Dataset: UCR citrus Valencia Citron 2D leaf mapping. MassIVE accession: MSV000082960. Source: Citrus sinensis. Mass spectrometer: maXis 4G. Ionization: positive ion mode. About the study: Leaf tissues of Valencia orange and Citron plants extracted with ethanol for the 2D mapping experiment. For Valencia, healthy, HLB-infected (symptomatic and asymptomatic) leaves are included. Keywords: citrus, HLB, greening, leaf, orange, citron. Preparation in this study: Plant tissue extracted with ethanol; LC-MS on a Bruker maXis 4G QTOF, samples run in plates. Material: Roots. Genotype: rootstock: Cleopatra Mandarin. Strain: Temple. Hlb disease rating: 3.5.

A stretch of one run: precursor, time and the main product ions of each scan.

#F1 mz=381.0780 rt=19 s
124.034 (0.030)
129.020 (0.075)
137.027 (0.033)
138.999 (0.121)
147.007 (0.029)
147.027 (0.030)
150.091 (0.057)
151.092 (0.030)
157.011 (0.096)
160.955 (0.033)
175.022 (0.138)
183.019 (0.048)
188.100 (0.037)
189.121 (0.051)
193.032 (0.117)
206.029 (0.035)
215.011 (0.051)
216.956 (0.033)
219.000 (0.030)
219.091 (0.031)
219.967 (0.040)
228.972 (0.031)
236.998 (0.030)
246.072 (0.033)
247.975 (0.033)
284.051 (0.031)
286.690 (0.033)
287.052 (0.386)
288.117 (0.034)
308.983 (0.030)
309.025 (0.032)
313.138 (0.049)
362.961 (0.049)
378.987 (0.040)
379.122 (0.035)
381.076 (1.000)

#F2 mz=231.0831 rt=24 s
82.065 (0.081)
101.981 (0.081)
103.893 (0.115)
116.932 (0.089)
126.948 (0.078)
127.039 (0.107)
132.094 (0.085)
139.030 (0.081)
140.171 (0.107)
147.009 (0.107)
147.043 (0.081)
156.087 (0.096)
159.037 (0.185)
160.045 (0.159)
164.982 (0.104)
166.047 (0.107)
168.065 (0.096)
170.968 (0.115)
171.989 (0.174)
173.022 (0.089)
176.039 (0.156)
179.020 (0.104)
185.040 (0.167)
187.023 (0.089)
188.040 (0.148)
188.106 (0.081)
194.049 (0.104)
198.076 (0.093)
202.055 (0.159)
203.020 (0.096)
213.098 (0.093)
215.058 (0.133)
224.021 (0.144)
229.088 (0.167)
229.155 (0.122)
231.083 (1.000)

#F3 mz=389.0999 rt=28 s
85.026 (0.080)
117.050 (0.057)
119.047 (0.055)
125.058 (0.061)
140.989 (0.103)
168.881 (0.071)
178.064 (0.071)
181.033 (0.105)
207.021 (0.076)
213.012 (0.065)
214.973 (0.059)
220.044 (0.071)
227.043 (0.065)
228.037 (0.057)
228.084 (0.061)
230.049 (0.057)
254.084 (0.059)
256.044 (0.158)
257.063 (0.092)
259.096 (0.074)
263.047 (0.088)
265.022 (0.074)
279.058 (0.061)
292.031 (0.067)
301.959 (0.074)
309.036 (0.057)
313.068 (0.139)
318.002 (0.076)
322.080 (0.057)
325.106 (0.067)
330.340 (0.057)
330.964 (0.061)
333.080 (0.059)
347.025 (0.099)
387.178 (0.137)
389.099 (1.000)

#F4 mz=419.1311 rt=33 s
81.033 (0.048)
85.027 (0.404)
86.031 (0.058)
91.038 (0.045)
97.026 (0.227)
121.064 (0.135)
124.992 (0.107)
127.038 (0.212)
143.001 (0.085)
145.048 (0.768)
152.106 (0.396)
157.017 (0.060)
158.995 (0.043)
161.009 (0.046)
163.058 (0.061)
185.010 (0.202)
191.037 (0.046)
203.023 (0.407)
207.012 (0.042)
221.030 (0.239)
234.055 (0.231)
239.039 (0.125)
245.032 (0.216)
263.041 (0.282)
264.053 (0.065)
286.080 (1.000)
287.080 (0.072)
305.053 (0.068)
323.063 (0.220)
341.073 (0.167)
365.078 (0.043)
409.102 (0.968)
410.104 (0.225)

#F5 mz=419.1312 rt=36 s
84.994 (0.053)
85.027 (0.437)
86.031 (0.062)
91.038 (0.055)
97.027 (0.197)
127.037 (0.261)
143.000 (0.082)
145.048 (0.552)
154.055 (0.060)
163.053 (0.076)
177.045 (0.058)
178.007 (0.064)
185.011 (0.144)
203.020 (0.320)
219.011 (0.072)
221.028 (0.331)
227.018 (0.062)
234.055 (0.053)
239.040 (0.078)
244.996 (0.058)
245.035 (0.103)
245.061 (0.070)
263.042 (0.205)
286.082 (0.741)
286.156 (0.053)
287.079 (0.053)
321.008 (0.055)
323.069 (0.168)
329.307 (0.084)
341.069 (0.222)
349.080 (0.058)
365.075 (0.064)
393.863 (0.055)
409.102 (1.000)
410.103 (0.101)
411.094 (0.078)

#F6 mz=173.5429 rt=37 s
119.018 (0.051)
122.012 (0.047)
124.062 (0.043)
128.021 (0.057)
130.969 (0.043)
131.019 (0.043)
133.015 (0.053)
133.040 (0.047)
144.994 (0.056)
148.032 (0.043)
150.013 (0.093)
153.007 (0.040)
161.007 (0.061)
161.043 (0.041)
161.985 (0.043)
162.036 (0.123)
171.040 (1.000)

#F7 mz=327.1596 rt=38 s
95.010 (0.077)
97.027 (0.077)
99.046 (0.073)
139.031 (0.080)
149.078 (0.084)
151.035 (0.133)
152.956 (0.063)
160.966 (0.087)
163.062 (0.059)
176.074 (0.066)
185.092 (0.084)
191.029 (0.063)
196.030 (0.105)
197.090 (0.077)
211.073 (0.122)
213.058 (0.087)
218.081 (0.070)
219.061 (0.059)
227.066 (0.063)
239.072 (0.147)
241.090 (0.108)
244.068 (0.101)
257.070 (0.059)
265.884 (0.108)
271.102 (0.262)
281.914 (0.080)
283.928 (0.059)
285.111 (0.091)
297.110 (0.056)
304.946 (0.101)
310.185 (0.098)
320.914 (0.063)
323.030 (0.080)
325.047 (0.073)
325.070 (0.080)
327.160 (1.000)

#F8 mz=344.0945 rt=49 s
81.030 (0.030)
103.019 (0.031)
112.072 (0.041)
115.037 (0.035)
138.052 (0.162)
156.974 (0.034)
160.033 (0.042)
163.058 (0.028)
182.042 (0.109)
183.039 (0.038)
185.039 (0.034)
188.007 (0.058)
196.994 (0.037)
209.118 (0.040)
219.047 (0.035)
227.054 (0.032)
227.961 (0.034)
229.124 (0.030)
231.103 (0.031)
258.900 (0.027)
264.076 (0.048)
268.061 (0.028)
279.079 (0.038)
281.023 (0.027)
284.085 (0.040)
289.065 (0.041)
299.896 (0.042)
301.083 (0.055)
312.083 (0.028)
323.027 (0.040)
326.012 (0.048)
327.145 (0.035)
328.081 (0.042)
330.853 (0.037)
342.230 (0.028)
344.095 (1.000)

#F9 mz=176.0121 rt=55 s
106.991 (0.830)
115.053 (0.660)
116.973 (0.319)
124.052 (0.510)
125.001 (1.000)
145.986 (0.510)
148.024 (0.489)
150.011 (0.468)
156.032 (0.489)
156.896 (0.553)
156.959 (0.596)
157.999 (0.234)
158.927 (0.510)
165.049 (0.787)
167.020 (0.255)

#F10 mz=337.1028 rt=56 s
84.083 (0.063)
121.026 (0.072)
154.095 (0.093)
162.965 (0.081)
176.092 (0.051)
189.011 (0.045)
209.976 (0.060)
217.083 (0.054)
217.975 (0.039)
234.989 (0.042)
236.994 (0.084)
240.986 (0.066)
242.022 (0.090)
247.021 (0.066)
247.055 (0.054)
259.108 (0.084)
265.084 (0.108)
288.926 (0.075)
292.886 (0.066)
296.935 (0.087)
307.076 (0.120)
312.930 (0.051)
317.931 (0.048)
322.058 (0.039)
337.105 (1.000)

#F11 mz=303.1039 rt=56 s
86.094 (0.041)
101.006 (0.052)
116.073 (0.041)
121.024 (0.063)
131.048 (0.052)
133.822 (0.025)
134.875 (0.025)
134.978 (0.052)
141.047 (0.041)
152.003 (0.057)
160.024 (0.036)
163.075 (0.057)
171.097 (0.057)
208.064 (0.048)
210.085 (0.072)
229.037 (0.072)
236.915 (0.041)
239.049 (0.061)
247.988 (0.036)
253.059 (0.048)
256.926 (0.072)
259.092 (0.215)
261.122 (0.057)
263.902 (0.059)
279.937 (0.063)
281.917 (0.052)
284.923 (0.029)
285.062 (0.043)
288.954 (0.057)
296.961 (0.093)
299.929 (0.048)
301.118 (0.057)
303.106 (1.000)

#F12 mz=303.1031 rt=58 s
93.068 (0.093)
132.042 (0.074)
144.008 (0.061)
162.921 (0.059)
163.080 (0.037)
178.046 (0.066)
183.055 (0.027)
183.081 (0.047)
202.026 (0.054)
204.173 (0.076)
205.052 (0.066)
207.066 (0.054)
209.019 (0.069)
210.092 (0.044)
212.060 (0.061)
214.975 (0.056)
217.052 (0.105)
225.108 (0.125)
227.071 (0.047)
233.173 (0.078)
259.098 (0.240)
260.099 (0.037)
260.918 (0.034)
272.042 (0.064)
281.257 (0.066)
281.911 (0.083)
284.903 (0.049)
301.063 (0.076)
301.121 (0.137)
303.105 (1.000)

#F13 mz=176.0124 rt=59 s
84.081 (0.686)
87.043 (0.800)
148.005 (0.714)
154.076 (0.943)
156.964 (0.943)
157.997 (1.000)
176.011 (0.943)

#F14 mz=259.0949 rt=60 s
86.096 (0.016)
131.028 (0.016)
131.056 (0.013)
133.979 (0.024)
142.982 (0.015)
154.972 (0.016)
171.056 (0.015)
172.969 (0.015)
187.041 (0.014)
189.045 (0.028)
189.066 (0.028)
201.055 (0.042)
202.078 (0.017)
203.056 (0.016)
205.048 (0.043)
214.158 (0.019)
216.073 (0.023)
217.049 (0.019)
218.086 (0.020)
220.011 (0.016)
223.052 (0.016)
226.064 (0.023)
227.069 (0.040)
228.076 (0.023)
229.047 (0.109)
231.068 (0.017)
233.067 (0.014)
234.936 (0.032)
236.909 (0.018)
236.948 (0.017)
242.149 (0.033)
242.943 (0.018)
243.134 (0.070)
244.072 (0.016)
249.040 (0.021)
259.095 (1.000)

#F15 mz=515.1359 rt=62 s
121.025 (0.025)
127.036 (0.028)
154.023 (0.020)
167.067 (0.028)
169.045 (0.021)
200.096 (0.054)
205.043 (0.026)
206.055 (0.020)
211.081 (0.022)
229.082 (0.027)
237.025 (0.022)
254.051 (0.027)
267.080 (0.050)
268.087 (0.029)
271.039 (0.052)
272.041 (0.022)
303.036 (0.023)
343.010 (0.018)
353.045 (0.048)
354.951 (0.022)
356.094 (0.018)
371.009 (0.020)
388.133 (0.020)
396.069 (0.018)
421.958 (0.020)
426.046 (0.029)
429.136 (0.041)
430.443 (0.024)
453.119 (0.024)
471.078 (0.018)
471.149 (0.105)
472.147 (0.029)
487.105 (0.029)
495.077 (0.020)
511.000 (0.018)
515.135 (1.000)

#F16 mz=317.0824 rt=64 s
88.077 (0.028)
111.080 (0.037)
122.024 (0.023)
137.024 (0.033)
142.113 (0.032)
149.026 (0.037)
149.058 (0.118)
151.038 (0.026)
151.074 (0.032)
153.056 (0.085)
154.050 (0.032)
155.033 (0.115)
156.031 (0.032)
158.085 (0.030)
175.039 (0.021)
189.973 (0.037)
193.028 (0.025)
195.066 (0.239)
196.982 (0.023)
203.143 (0.041)
210.044 (0.039)
210.888 (0.023)
213.071 (0.033)
226.090 (0.021)
231.082 (0.040)
232.981 (0.028)
233.027 (0.036)
265.990 (0.028)
271.034 (0.028)
273.094 (0.101)
274.071 (0.022)
296.024 (0.034)
314.925 (0.030)
315.062 (0.069)
315.101 (0.048)
317.082 (1.000)

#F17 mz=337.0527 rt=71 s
91.053 (0.430)
116.986 (0.387)
121.063 (0.323)
132.004 (0.236)
137.078 (0.236)
141.055 (0.656)
155.068 (1.000)
161.055 (0.247)
167.073 (0.591)
173.074 (0.430)
174.053 (0.473)
174.085 (0.247)
185.074 (0.258)
197.058 (0.258)
199.023 (0.236)
199.036 (0.269)
203.016 (0.398)
225.008 (0.355)
236.988 (0.247)
237.036 (0.301)
242.158 (0.290)
252.065 (0.344)
258.119 (0.312)
258.895 (0.247)
259.087 (0.301)
268.051 (0.505)
275.141 (0.247)
276.072 (0.290)
292.963 (0.312)
295.060 (0.484)
300.178 (0.376)
303.077 (0.344)
312.941 (0.290)
316.066 (0.344)
317.074 (0.312)
321.142 (0.677)

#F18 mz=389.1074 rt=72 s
85.027 (0.263)
125.025 (0.129)
127.038 (0.457)
133.026 (0.142)
145.048 (0.634)
147.024 (0.440)
147.047 (0.142)
151.031 (0.203)
153.055 (0.125)
159.030 (0.177)
165.048 (0.211)
165.126 (0.134)
177.053 (0.569)
183.064 (0.310)
184.070 (0.121)
189.037 (0.513)
195.008 (0.164)
207.017 (0.151)
207.065 (0.996)
211.092 (0.129)
222.054 (0.112)
228.057 (0.172)
231.057 (0.418)
232.908 (0.142)
243.012 (0.181)
246.008 (0.129)
249.073 (1.000)
252.082 (0.129)
274.141 (0.121)
335.977 (0.142)
353.093 (0.228)
368.954 (0.116)
371.007 (0.121)
386.719 (0.147)
387.161 (0.854)
387.226 (0.121)

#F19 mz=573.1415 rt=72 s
87.043 (0.035)
162.025 (0.052)
169.138 (0.036)
173.100 (0.037)
173.999 (0.040)
198.118 (0.040)
219.018 (0.057)
223.061 (0.036)
237.005 (0.036)
263.057 (0.040)
271.036 (0.047)
285.103 (0.043)
292.020 (0.043)
295.135 (0.046)
303.056 (0.036)
325.092 (0.073)
345.249 (0.040)
354.083 (0.041)
356.409 (0.037)
367.114 (0.061)
380.122 (0.039)
386.024 (0.040)
390.053 (0.042)
406.982 (0.037)
411.091 (0.052)
427.067 (0.037)
471.062 (0.043)
484.003 (0.043)
487.146 (0.143)
488.141 (0.079)
495.929 (0.053)
515.081 (0.042)
529.152 (0.462)
530.156 (0.177)
571.114 (0.061)
573.141 (1.000)

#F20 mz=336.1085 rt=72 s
88.036 (0.338)
109.060 (0.312)
113.058 (0.412)
121.060 (0.350)
124.044 (0.562)
127.035 (0.300)
129.021 (0.300)
137.058 (1.000)
139.036 (0.338)
155.067 (0.287)
159.006 (0.300)
160.078 (0.275)
163.974 (0.263)
174.052 (0.450)
179.042 (0.537)
179.065 (0.400)
181.028 (0.362)
186.093 (0.287)
197.080 (0.775)
207.110 (0.450)
209.006 (0.350)
212.034 (0.287)
227.018 (0.275)
228.031 (0.300)
247.107 (0.375)
261.024 (0.325)
271.062 (0.300)
273.068 (0.487)
277.058 (0.325)
280.006 (0.325)
289.087 (0.287)
295.056 (0.350)
309.074 (0.438)
318.096 (0.362)
325.098 (0.362)
331.068 (0.312)

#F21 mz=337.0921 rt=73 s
76.021 (0.032)
85.028 (0.032)
87.006 (0.039)
93.071 (0.034)
97.027 (0.028)
99.044 (0.035)
107.048 (0.034)
119.048 (0.027)
132.014 (0.032)
139.074 (0.027)
143.110 (0.057)
144.961 (0.033)
145.050 (0.070)
147.039 (0.075)
151.073 (0.032)
155.068 (0.044)
156.037 (0.035)
156.074 (0.034)
169.081 (0.027)
170.034 (0.027)
175.019 (0.033)
193.124 (0.030)
213.059 (0.030)
217.092 (0.040)
234.975 (0.041)
245.096 (0.028)
265.033 (0.032)
275.091 (0.034)
295.220 (0.027)
296.115 (0.035)
297.042 (0.036)
298.108 (0.029)
299.234 (0.035)
312.918 (0.033)
326.066 (0.032)
337.093 (1.000)

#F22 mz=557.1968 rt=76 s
144.081 (0.040)
146.059 (0.141)
170.057 (0.047)
188.070 (0.896)
189.073 (0.098)
205.096 (1.000)
206.098 (0.131)

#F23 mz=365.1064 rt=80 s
77.036 (0.180)
81.033 (0.136)
81.068 (0.165)
85.027 (0.335)
97.028 (0.151)
103.038 (0.121)
105.032 (0.257)
109.027 (0.121)
121.096 (0.131)
123.006 (0.155)
125.097 (0.194)
127.039 (0.845)
135.044 (0.141)
138.066 (0.155)
141.056 (0.126)
145.046 (0.471)
149.094 (0.126)
151.114 (0.131)
159.027 (0.189)
163.040 (0.223)
169.121 (1.000)
177.054 (0.345)
183.060 (0.126)
185.119 (0.189)
195.098 (0.141)
213.037 (0.315)
231.048 (0.325)
237.031 (0.243)
249.060 (0.194)
255.980 (0.141)
280.130 (0.155)
301.118 (0.155)
308.051 (0.155)
347.063 (0.223)
349.036 (0.126)
363.170 (0.160)

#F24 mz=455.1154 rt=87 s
119.045 (0.040)
131.059 (0.051)
145.028 (0.189)
151.107 (0.058)
167.066 (0.060)
169.124 (0.042)
177.054 (0.510)
178.058 (0.041)
180.105 (0.049)
193.084 (0.060)
206.052 (0.064)
207.062 (0.050)
208.066 (0.046)
227.057 (0.050)
230.128 (0.051)
235.096 (0.137)
236.102 (0.055)
271.028 (0.040)
273.128 (0.062)
277.117 (0.056)
290.138 (0.069)
293.094 (0.045)
295.124 (0.074)
298.791 (0.040)
370.065 (0.041)
378.979 (0.045)
391.111 (0.041)
411.121 (0.162)
413.116 (0.041)
430.170 (0.053)
432.123 (0.044)
435.194 (0.041)
452.143 (0.041)
453.053 (0.041)
453.224 (0.178)
455.115 (1.000)

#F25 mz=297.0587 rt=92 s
97.027 (0.060)
105.034 (0.573)
110.973 (0.057)
128.985 (0.067)
130.011 (0.043)
145.051 (0.043)
161.013 (0.053)
163.039 (1.000)
164.042 (0.052)
170.022 (0.043)
177.048 (0.043)
201.010 (0.128)
205.042 (0.054)
227.050 (0.053)
237.019 (0.048)
249.077 (0.053)
264.054 (0.062)
273.063 (0.769)
274.064 (0.061)
285.077 (0.066)
291.031 (0.101)
297.059 (0.045)

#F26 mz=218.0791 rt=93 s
86.098 (0.218)
98.971 (0.109)
105.031 (0.514)
122.102 (0.059)
127.035 (0.070)
132.025 (0.101)
134.990 (0.078)
145.048 (0.070)
146.033 (0.050)
158.057 (0.047)
158.922 (0.045)
158.994 (0.103)
165.006 (0.064)
169.002 (0.067)
171.044 (0.218)
172.074 (0.042)
173.083 (0.131)
174.091 (0.103)
174.970 (0.078)
174.990 (0.137)
179.012 (0.117)
190.066 (0.081)
191.056 (0.134)
191.144 (0.078)
195.000 (0.045)
196.084 (0.092)
197.000 (0.059)
199.000 (0.050)
200.065 (0.064)
205.026 (0.056)
205.039 (0.084)
206.984 (0.061)
214.903 (0.070)
215.034 (0.106)
218.080 (1.000)

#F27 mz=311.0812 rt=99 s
85.029 (0.077)
91.053 (0.080)
105.033 (0.435)
110.974 (0.041)
117.031 (0.045)
129.052 (0.100)
143.087 (0.046)
149.059 (0.041)
151.035 (0.043)
183.062 (0.062)
191.027 (0.053)
193.048 (0.274)
194.052 (0.102)
206.039 (0.045)
224.985 (0.043)
230.976 (0.046)
237.027 (0.078)
240.087 (0.048)
242.041 (0.053)
251.997 (0.061)
257.049 (0.054)
263.110 (0.056)
265.071 (0.048)
270.060 (0.096)
279.063 (1.000)
280.060 (0.045)
283.084 (0.049)
288.065 (0.062)
288.252 (0.041)
298.129 (0.045)
309.044 (0.056)

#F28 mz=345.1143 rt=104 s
81.031 (0.055)
104.068 (0.053)
137.059 (0.082)
139.071 (0.057)
149.092 (0.074)
163.073 (0.067)
165.046 (0.051)
170.084 (0.055)
175.032 (0.073)
177.052 (0.110)
178.060 (0.064)
178.871 (0.055)
181.047 (0.108)
182.048 (0.048)
183.094 (0.057)
200.020 (0.051)
207.091 (0.064)
219.013 (0.053)
225.041 (0.051)
229.085 (0.087)
239.022 (0.094)
252.069 (0.048)
268.204 (0.059)
269.068 (0.053)
269.131 (0.050)
275.006 (0.046)
275.114 (0.089)
284.079 (0.046)
285.107 (0.050)
301.068 (0.055)
301.126 (0.135)
303.083 (0.050)
316.105 (0.066)
319.057 (0.062)
322.126 (0.046)
345.112 (1.000)

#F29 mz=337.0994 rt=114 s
93.065 (0.062)
105.029 (0.057)
112.988 (0.049)
137.024 (0.069)
153.006 (0.074)
153.149 (0.062)
162.950 (0.047)
163.037 (0.047)
173.015 (0.113)
175.011 (0.064)
177.049 (0.079)
207.061 (0.123)
207.970 (0.057)
218.143 (0.052)
222.049 (0.071)
226.035 (0.057)
238.049 (0.064)
247.084 (0.074)
259.885 (0.084)
273.113 (0.059)
283.140 (0.069)
286.063 (0.074)
286.702 (0.069)
287.044 (0.054)
288.064 (0.074)
289.053 (0.076)
301.106 (0.052)
305.016 (0.049)
307.070 (0.281)
314.929 (0.052)
316.088 (0.130)
317.137 (0.052)
318.060 (0.076)
326.083 (0.049)
334.942 (0.145)
337.102 (1.000)

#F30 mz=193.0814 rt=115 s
83.051 (0.094)
124.986 (0.065)
139.998 (0.079)
143.059 (0.101)
147.051 (0.079)
159.055 (0.148)
161.052 (0.141)
167.028 (0.087)
177.135 (0.069)
180.034 (0.112)
181.029 (0.108)
193.082 (1.000)

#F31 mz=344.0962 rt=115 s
121.062 (0.101)
123.113 (0.041)
130.088 (0.051)
134.059 (1.000)
135.062 (0.121)
150.067 (0.043)
151.037 (0.041)
151.076 (0.041)
158.994 (0.048)
161.061 (0.046)
163.072 (0.060)
168.992 (0.044)
173.226 (0.051)
177.054 (0.046)
181.052 (0.078)
183.083 (0.041)
183.102 (0.057)
188.035 (0.055)
189.054 (0.064)
196.065 (0.057)
218.078 (0.050)
221.029 (0.055)
222.028 (0.057)
227.059 (0.059)
228.923 (0.060)
243.172 (0.050)
257.036 (0.046)
294.096 (0.066)
295.922 (0.043)
325.121 (0.041)
327.049 (0.043)
328.079 (0.044)
332.094 (0.046)
342.135 (0.085)
342.255 (0.041)
344.097 (0.177)

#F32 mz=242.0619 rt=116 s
93.070 (0.117)
121.066 (0.096)
125.059 (0.100)
128.022 (0.105)
128.982 (0.096)
129.072 (0.134)
139.072 (0.117)
158.995 (0.201)
159.047 (0.218)
161.013 (0.063)
161.032 (0.096)
167.030 (0.075)
175.036 (0.088)
176.984 (0.075)
179.009 (0.146)
183.028 (0.100)
188.050 (0.138)
189.054 (0.464)
196.051 (0.100)
199.073 (0.125)
200.070 (0.105)
201.004 (0.100)
205.043 (0.100)
209.035 (0.117)
212.073 (0.117)
214.061 (0.109)
217.042 (0.071)
219.019 (0.092)
220.999 (0.092)
221.072 (0.184)
224.057 (0.117)
230.044 (0.079)
230.079 (1.000)
233.057 (0.117)
236.943 (0.088)
237.020 (0.121)

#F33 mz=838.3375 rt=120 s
110.066 (0.046)
152.081 (0.064)
167.090 (0.031)
179.089 (0.030)
197.098 (0.053)
203.070 (0.036)
212.117 (0.037)
217.098 (0.035)
225.096 (0.209)
240.122 (0.035)
245.082 (0.034)
257.140 (0.041)
326.161 (0.034)
354.153 (0.044)
357.115 (0.035)
372.174 (0.038)
388.157 (0.045)
421.097 (0.046)
439.132 (0.049)
467.131 (0.031)
500.157 (0.037)
503.211 (0.087)
519.148 (0.033)
535.238 (0.053)
536.256 (0.033)
575.163 (0.044)
577.240 (0.032)
586.221 (0.031)
588.257 (0.033)
675.267 (0.051)
802.331 (0.038)
811.345 (0.042)
820.330 (0.059)
821.343 (0.040)
836.226 (0.034)
838.340 (1.000)

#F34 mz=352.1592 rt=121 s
85.027 (0.242)
99.042 (0.128)
105.019 (0.288)
109.029 (0.173)
111.082 (0.215)
127.035 (0.288)
129.091 (0.151)
135.079 (0.137)
145.018 (0.155)
145.047 (0.301)
153.089 (0.479)
154.101 (0.142)
155.112 (0.219)
164.154 (0.137)
165.056 (0.128)
177.097 (0.155)
178.060 (0.128)
192.066 (0.201)
194.067 (0.155)
195.094 (0.169)
208.040 (0.128)
213.039 (0.205)
231.047 (1.000)
249.060 (0.950)
250.052 (0.196)
279.070 (0.205)
285.023 (0.164)
299.906 (0.183)
302.021 (0.160)
303.042 (0.247)
304.137 (0.142)
305.087 (0.320)
317.134 (0.297)
321.053 (0.205)
325.105 (0.155)
352.164 (0.648)

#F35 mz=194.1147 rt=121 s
107.050 (0.187)
132.053 (0.077)
135.041 (0.080)
135.081 (0.116)
159.112 (0.074)
161.040 (0.087)
162.054 (0.051)
163.069 (0.158)
165.056 (0.074)
170.978 (0.061)
172.010 (0.087)
175.112 (0.064)
175.889 (0.051)
176.148 (0.068)
178.028 (0.096)
179.045 (0.090)
180.961 (0.058)
183.055 (0.080)
190.966 (0.071)
192.009 (0.055)
194.116 (1.000)

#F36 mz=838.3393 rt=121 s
122.058 (0.116)
131.050 (0.122)
133.059 (0.106)
195.105 (0.464)
199.071 (0.122)
217.135 (0.113)
225.099 (0.169)
265.086 (0.109)
297.094 (0.116)
304.097 (0.119)
312.098 (0.103)
320.131 (0.132)
325.071 (0.172)
369.006 (0.126)
397.012 (0.103)
419.473 (0.116)
423.062 (0.119)
431.111 (0.106)
437.146 (0.122)
438.670 (0.113)
439.154 (0.136)
441.184 (0.109)
452.155 (0.142)
459.658 (0.116)
483.135 (0.129)
501.559 (0.103)
503.239 (0.149)
504.224 (0.113)
540.642 (0.122)
625.116 (0.169)
670.092 (0.109)
687.260 (0.106)
698.750 (0.106)
817.165 (0.122)
836.043 (0.182)
838.339 (1.000)

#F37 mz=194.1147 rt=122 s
91.052 (0.037)
117.995 (0.037)
135.073 (0.107)
150.029 (0.049)
161.031 (0.079)
163.073 (0.187)
164.045 (0.093)
167.074 (0.105)
169.930 (0.079)
173.046 (0.063)
175.153 (0.063)
179.049 (0.056)
194.114 (1.000)

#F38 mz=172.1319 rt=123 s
84.957 (0.109)
88.983 (0.134)
97.007 (0.071)
104.005 (0.159)
109.102 (0.322)
111.082 (0.121)
120.020 (0.096)
126.103 (0.117)
129.972 (0.096)
130.009 (0.352)
134.995 (0.084)
148.015 (0.435)
149.022 (0.176)
150.013 (0.624)
155.108 (0.452)
156.093 (0.117)
157.099 (0.100)
172.132 (1.000)

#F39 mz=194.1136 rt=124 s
132.036 (0.085)
133.099 (0.057)
135.050 (0.162)
150.030 (0.072)
163.073 (0.064)
175.143 (0.049)
179.047 (0.103)
188.977 (0.062)
194.112 (1.000)

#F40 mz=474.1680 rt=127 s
121.064 (0.103)
125.017 (0.073)
126.023 (0.153)
127.032 (0.400)
131.083 (0.048)
133.029 (0.068)
145.026 (0.071)
163.035 (0.050)
163.112 (0.062)
175.035 (0.053)
177.056 (0.323)
185.097 (0.994)
186.033 (0.050)
186.103 (0.261)
187.034 (0.093)
187.092 (0.084)
189.131 (0.055)
203.068 (0.253)
204.069 (0.059)
205.087 (0.095)
207.133 (0.075)
214.062 (0.053)
225.150 (0.071)
230.093 (0.102)
248.962 (0.048)
326.114 (0.063)
361.132 (0.049)
385.150 (0.054)
402.025 (0.059)
427.161 (0.058)
430.178 (1.000)
431.185 (0.131)
432.176 (0.063)
471.174 (0.070)
472.189 (0.091)
474.168 (0.876)
